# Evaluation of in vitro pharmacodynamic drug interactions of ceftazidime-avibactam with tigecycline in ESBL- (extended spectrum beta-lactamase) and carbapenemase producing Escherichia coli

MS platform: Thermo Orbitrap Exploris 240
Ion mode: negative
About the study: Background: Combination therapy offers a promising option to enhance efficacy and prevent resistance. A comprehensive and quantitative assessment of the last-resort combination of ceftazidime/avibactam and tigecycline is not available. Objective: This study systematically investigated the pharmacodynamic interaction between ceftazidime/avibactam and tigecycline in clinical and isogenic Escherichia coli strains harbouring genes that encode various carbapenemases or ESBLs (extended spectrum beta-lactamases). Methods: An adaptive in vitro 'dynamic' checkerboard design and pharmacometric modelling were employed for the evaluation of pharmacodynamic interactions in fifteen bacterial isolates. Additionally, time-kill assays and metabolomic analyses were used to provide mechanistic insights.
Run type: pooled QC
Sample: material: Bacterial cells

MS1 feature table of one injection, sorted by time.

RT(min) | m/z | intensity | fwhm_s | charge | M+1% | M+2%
8.83 | 116.973 | 2.8e6 | 8 | - | - | -
8.85 | 455.014 | 8.1e6 | 13 | - | - | -
8.85 | 619.019 | 3.9e6 | 11 | - | - | -
8.85 | 701.022 | 2.4e6 | 11 | 1 | 25 | -
8.86 | 537.016 | 5.5e6 | 13 | 1 | 16 | 4
8.87 | 715.037 | 2.9e7 | 11 | 1 | 20 | 5
8.87 | 797.040 | 1.2e7 | 10 | 1 | 22 | -
8.87 | 373.011 | 1.0e7 | 14 | 1 | 9 | 3
8.87 | 291.007 | 7.7e6 | 14 | 1 | 8 | -
8.87 | 838.042 | 2.7e6 | 10 | 2 | 59 | -
8.88 | 141.017 | 3.5e8 | 11 | - | - | -
8.88 | 387.027 | 1.9e8 | 12 | 1 | 11 | 2
8.88 | 305.023 | 1.8e8 | 14 | 1 | 9 | 1
8.88 | 469.029 | 1.3e8 | 12 | 1 | 13 | 3
8.88 | 551.032 | 9.2e7 | 12 | 1 | 15 | 3
8.88 | 879.043 | 5.1e6 | 11 | 1 | 24 | 6
8.88 | 61.226 | 3.7e6 | 11 | - | - | -
8.89 | 223.020 | 6.1e7 | 14 | 1 | 7 | -
8.89 | 633.035 | 5.0e7 | 12 | 1 | 18 | 4
8.91 | 142.020 | 1.6e7 | 9 | 1 | 19 | -
8.92 | 141.020 | 2.6e6 | 16 | - | - | -
8.96 | 142.020 | 1.3e7 | 3 | - | - | -
9.00 | 141.017 | 2.9e8 | 9 | - | - | -
9.01 | 60.017 | 3.6e6 | 20 | - | - | -
9.05 | 60.017 | 3.0e6 | 4 | - | - | -
9.12 | 60.017 | 3.6e6 | 7 | - | - | -
9.14 | 141.017 | 1.1e8 | 13 | - | - | -
9.14 | 204.067 | 6.3e6 | 9 | 1 | 2 | 1
9.15 | 122.064 | 4.3e6 | 10 | - | - | -
9.20 | 60.017 | 3.1e6 | 2 | - | - | -
9.22 | 60.017 | 3.2e6 | 4 | - | - | -
9.28 | 265.075 | 2.7e6 | 17 | 1 | 8 | 2
9.29 | 221.031 | 2.5e6 | 14 | 1 | 6 | -
9.30 | 127.001 | 3.3e6 | 3 | - | - | -
9.30 | 60.017 | 2.8e6 | 3 | - | - | -
9.32 | 60.017 | 3.0e6 | 11 | - | - | -
9.35 | 127.001 | 2.9e6 | 18 | - | - | -
9.46 | 141.017 | 3.8e7 | 7 | 1 | 4 | -
9.47 | 61.988 | 2.9e6 | 8 | - | - | -
9.48 | 60.017 | 2.8e6 | 6 | 1 | 2 | -
9.52 | 146.966 | 2.5e6 | 7 | - | - | -
9.55 | 61.988 | 3.3e6 | 5 | - | - | -
9.56 | 60.017 | 2.9e6 | 7 | - | - | -
9.61 | 60.017 | 2.7e6 | 2 | - | - | -
9.62 | 60.017 | 2.7e6 | 2 | - | - | -
9.64 | 60.017 | 2.7e6 | 4 | 1 | 3 | -
9.65 | 146.966 | 3.8e6 | 8 | - | - | -
9.67 | 61.988 | 3.7e6 | 8 | - | - | -
9.67 | 60.017 | 2.7e6 | 5 | 1 | 3 | -
9.68 | 146.966 | 4.0e6 | 2 | - | - | -
9.73 | 61.988 | 4.4e6 | 3 | - | - | -
9.75 | 60.017 | 2.7e6 | 8 | 1 | 2 | -
9.76 | 146.966 | 4.9e6 | 4 | - | - | -
9.78 | 61.988 | 5.0e6 | 2 | - | - | -
9.80 | 146.966 | 5.4e6 | 4 | 1 | 0 | -
9.80 | 61.988 | 5.0e6 | 3 | - | - | -
9.82 | 61.988 | 5.1e6 | 7 | - | - | -
9.83 | 141.017 | 1.7e7 | 2 | - | - | -
9.87 | 60.017 | 2.6e6 | 7 | 1 | 2 | -
9.89 | 61.988 | 4.2e6 | 4 | - | - | -
9.91 | 146.966 | 4.2e6 | 3 | - | - | -
9.91 | 61.988 | 4.1e6 | 3 | - | - | -
9.95 | 141.017 | 1.5e7 | 9 | - | - | -
9.98 | 61.988 | 3.9e6 | 2 | - | - | -
10.00 | 60.017 | 2.6e6 | 4 | 1 | 2 | -
10.03 | 61.988 | 4.2e6 | 7 | - | - | -
10.09 | 61.988 | 4.2e6 | 3 | - | - | -
10.10 | 108.042 | 3.0e6 | 3 | - | - | -
10.10 | 60.017 | 2.6e6 | 8 | 1 | 2 | -
10.12 | 60.017 | 2.6e6 | 3 | 1 | 2 | -
10.13 | 61.988 | 4.6e6 | 3 | - | - | -
10.14 | 60.017 | 2.7e6 | 3 | - | - | -
10.16 | 108.043 | 5.5e6 | 4 | - | - | -
10.16 | 193.020 | 2.4e6 | 8 | - | - | -
10.17 | 61.988 | 5.0e6 | 5 | - | - | -
10.18 | 141.017 | 1.0e7 | 8 | - | - | -
10.18 | 108.042 | 5.3e6 | 6 | - | - | -
10.18 | 60.017 | 2.6e6 | 4 | 1 | 3 | -
10.22 | 61.988 | 4.7e6 | 4 | - | - | -
10.22 | 146.966 | 2.8e6 | 6 | - | - | -
10.23 | 60.017 | 2.5e6 | 2 | - | - | -
10.26 | 146.966 | 2.8e6 | 2 | - | - | -
10.26 | 60.017 | 2.6e6 | 3 | 1 | 1 | -
10.29 | 146.966 | 2.7e6 | 8 | - | - | -
10.31 | 60.017 | 2.6e6 | 7 | - | - | -
10.33 | 60.017 | 2.5e6 | 2 | - | - | -
10.34 | 141.017 | 9.4e6 | 8 | - | - | -
10.43 | 141.017 | 8.5e6 | 5 | - | - | -
10.43 | 61.988 | 4.7e6 | 14 | - | - | -
10.43 | 60.017 | 2.4e6 | 2 | - | - | -
10.45 | 146.966 | 2.6e6 | 6 | - | - | -
10.46 | 61.988 | 4.8e6 | 4 | - | - | -
10.50 | 141.017 | 7.9e6 | 7 | - | - | -
10.50 | 61.988 | 4.9e6 | 2 | - | - | -
10.50 | 60.017 | 2.6e6 | 6 | 1 | 2 | -
10.57 | 61.988 | 4.8e6 | 4 | - | - | -
10.57 | 60.017 | 2.6e6 | 4 | 1 | 3 | -
10.59 | 61.988 | 4.7e6 | 3 | - | - | -
10.59 | 146.966 | 2.4e6 | 13 | - | - | -
10.62 | 60.017 | 2.6e6 | 6 | 1 | 2 | -
